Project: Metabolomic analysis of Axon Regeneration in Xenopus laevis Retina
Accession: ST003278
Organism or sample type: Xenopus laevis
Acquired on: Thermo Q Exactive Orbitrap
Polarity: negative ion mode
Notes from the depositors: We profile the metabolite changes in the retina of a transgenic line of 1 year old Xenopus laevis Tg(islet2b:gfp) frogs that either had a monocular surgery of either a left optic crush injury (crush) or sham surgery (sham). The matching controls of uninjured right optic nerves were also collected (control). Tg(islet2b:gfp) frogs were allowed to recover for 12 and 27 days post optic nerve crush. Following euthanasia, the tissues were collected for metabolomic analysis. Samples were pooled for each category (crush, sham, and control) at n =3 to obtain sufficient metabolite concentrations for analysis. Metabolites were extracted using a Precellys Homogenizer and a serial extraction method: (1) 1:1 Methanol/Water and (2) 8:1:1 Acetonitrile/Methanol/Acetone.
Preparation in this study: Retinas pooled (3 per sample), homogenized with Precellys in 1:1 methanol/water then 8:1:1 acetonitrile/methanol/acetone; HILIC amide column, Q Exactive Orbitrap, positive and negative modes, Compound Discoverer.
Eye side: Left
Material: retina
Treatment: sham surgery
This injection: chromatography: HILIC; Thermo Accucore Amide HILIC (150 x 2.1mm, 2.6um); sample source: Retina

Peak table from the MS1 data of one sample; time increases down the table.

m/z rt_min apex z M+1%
196.946 1.91 1.1e4 - -
178.880 1.91 1.0e4 - -
179.902 1.91 9.9e3 - -
264.935 1.91 9.9e3 - -
182.896 1.91 9.4e3 - -
144.894 1.91 8.9e3 - -
169.873 1.91 8.9e3 - -
258.916 1.91 8.8e3 - -
194.988 1.91 8.3e3 - -
105.959 1.91 7.7e3 - -
161.849 1.91 7.6e3 - -
332.922 1.91 7.2e3 - -
126.880 1.91 7.1e3 - -
170.943 1.91 7.0e3 - -
384.936 1.91 6.9e3 - -
248.887 1.91 6.8e3 - -
325.185 1.91 6.6e3 - -
197.963 1.91 6.4e3 - -
161.875 1.91 6.4e3 - -
159.844 1.91 6.2e3 - -
277.131 1.91 5.9e3 - -
163.846 1.91 5.9e3 - -
222.811 1.91 5.7e3 - -
215.868 1.91 5.7e3 - -
152.925 1.91 5.5e3 - -
118.930 1.91 5.4e3 - -
128.877 1.91 5.1e3 - -
245.947 1.91 5.0e3 - -
265.851 1.91 4.9e3 - -
309.958 1.91 4.6e3 - -
249.099 1.91 4.6e3 - -
177.844 1.91 4.6e3 - -
211.830 1.91 4.6e3 - -
253.827 1.91 4.5e3 - -
121.943 1.91 4.4e3 - -
311.169 1.91 4.4e3 - -
238.932 1.91 4.1e3 - -
145.949 1.91 3.9e3 - -
256.822 1.91 3.9e3 - -
174.864 1.91 3.8e3 - -
117.018 1.91 3.7e3 - -
339.200 1.91 3.7e3 - -
195.817 1.91 3.5e3 - -
168.875 1.91 3.5e3 - -
228.994 1.91 3.3e3 - -
100.904 1.91 3.2e3 - -
789.508 1.91 3.2e3 - -
124.006 1.91 3.1e3 - -
116.927 1.91 3.0e3 - -
125.872 1.91 2.6e3 - -
130.957 1.91 2.6e3 - -
165.843 1.91 2.5e3 - -
219.845 1.91 2.5e3 - -
288.088 1.91 2.3e3 - -
127.869 1.91 2.1e3 - -
87.720 1.91 2.0e3 - -
335.862 1.91 2.0e3 - -
297.153 1.91 2.0e3 - -
468.897 1.91 1.9e3 - -
303.914 1.91 1.6e3 - -
265.951 1.91 1.6e3 - -
173.867 1.91 1.5e3 - -
201.122 1.91 1.5e3 - -
182.810 1.93 2.9e4 - -
191.000 1.93 1.7e4 - -
102.956 1.93 1.6e4 - -
82.953 1.93 1.6e4 - -
307.961 1.93 1.3e4 - -
199.823 1.93 1.2e4 - -
167.836 1.93 8.3e3 - -
118.013 1.93 7.0e3 - -
132.870 1.93 5.7e3 - -
217.865 1.93 5.5e3 - -
225.897 1.93 5.2e3 - -
267.953 1.93 5.0e3 - -
210.884 1.93 4.8e3 - -
108.934 1.93 4.6e3 - -
125.898 1.93 4.0e3 - -
336.859 1.93 4.0e3 - -
258.819 1.93 4.0e3 - -
238.858 1.93 3.9e3 - -
247.890 1.93 3.6e3 - -
276.714 1.93 3.6e3 - -
232.932 1.93 3.3e3 - -
100.903 1.93 3.3e3 - -
267.848 1.93 3.3e3 - -
92.927 1.93 2.9e3 - -
194.924 1.93 2.8e3 - -
94.924 1.93 2.8e3 - -
498.784 1.93 2.8e3 - -
154.923 1.93 2.6e3 - -
321.103 1.93 2.4e3 - -
200.871 1.93 1.9e3 - -
197.836 1.93 1.9e3 - -
285.909 1.93 1.7e3 - -
281.126 1.93 1.6e3 - -
368.084 1.93 1.6e3 - -
209.004 1.93 1.6e3 - -
219.855 1.93 1.6e3 - -
203.819 1.95 5.5e3 - -
